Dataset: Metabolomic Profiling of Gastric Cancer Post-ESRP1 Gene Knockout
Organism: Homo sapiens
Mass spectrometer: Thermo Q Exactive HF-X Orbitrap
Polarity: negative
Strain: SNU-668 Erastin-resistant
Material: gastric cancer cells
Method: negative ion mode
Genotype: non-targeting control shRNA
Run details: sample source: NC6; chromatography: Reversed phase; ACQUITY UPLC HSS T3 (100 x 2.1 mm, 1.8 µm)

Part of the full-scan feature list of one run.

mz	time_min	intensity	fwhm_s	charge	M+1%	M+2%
738.4838	6.34	1.5e6	7	1	43	39
571.2877	6.34	1.3e6	5	1	22	-
424.1769	6.34	1.1e6	6	-	-	-
746.5549	6.34	2.8e5	3	-	-	-
540.3295	6.35	3.3e6	3	1	31	-
488.0735	6.35	5.7e5	2	-	-	-
490.0705	6.35	5.0e5	2	-	-	-
119.9065	6.35	3.5e5	21	-	-	-
397.1577	6.36	2.5e6	6	1	23	38
494.2409	6.36	2.0e6	3	1	26	38
376.2618	6.36	1.7e6	2	1	16	32
521.2599	6.36	1.0e6	2	-	-	-
714.5066	6.36	9.8e5	8	-	-	-
340.2850	6.36	8.6e5	3	-	-	-
403.2806	6.36	5.1e5	2	-	-	-
624.3040	6.36	3.8e5	4	-	-	-
277.1225	6.36	3.8e5	5	-	-	-
860.5449	6.36	3.3e5	2	-	-	-
466.2926	6.36	3.3e5	3	-	-	-
119.0339	6.36	2.8e5	11	-	-	-
583.3353	6.37	1.6e6	5	1	37	-
791.5182	6.37	1.3e6	10	1	69	-
356.2802	6.37	1.3e6	3	-	-	-
800.5436	6.37	1.2e6	9	1	48	-
520.2567	6.37	6.9e5	2	-	-	-
614.2743	6.37	5.1e5	4	-	-	-
749.5160	6.37	4.6e5	5	-	-	-
616.2729	6.37	2.9e5	4	-	-	-
225.2219	6.37	1.1e6	3	1	20	-
329.1860	6.37	7.3e5	2	-	-	-
740.5231	6.37	6.1e5	8	-	-	-
413.1318	6.37	3.2e5	4	-	-	-
406.2625	6.38	1.6e6	5	-	-	-
464.0735	6.38	1.1e6	2	-	-	-
367.2635	6.38	1.0e6	3	1	31	-
466.0708	6.38	9.9e5	2	-	-	-
360.2668	6.38	6.2e5	3	-	-	-
307.2042	6.39	2.7e6	3	1	16	31
790.5149	6.39	2.2e6	7	-	-	-
358.2417	6.39	2.1e6	3	1	18	31
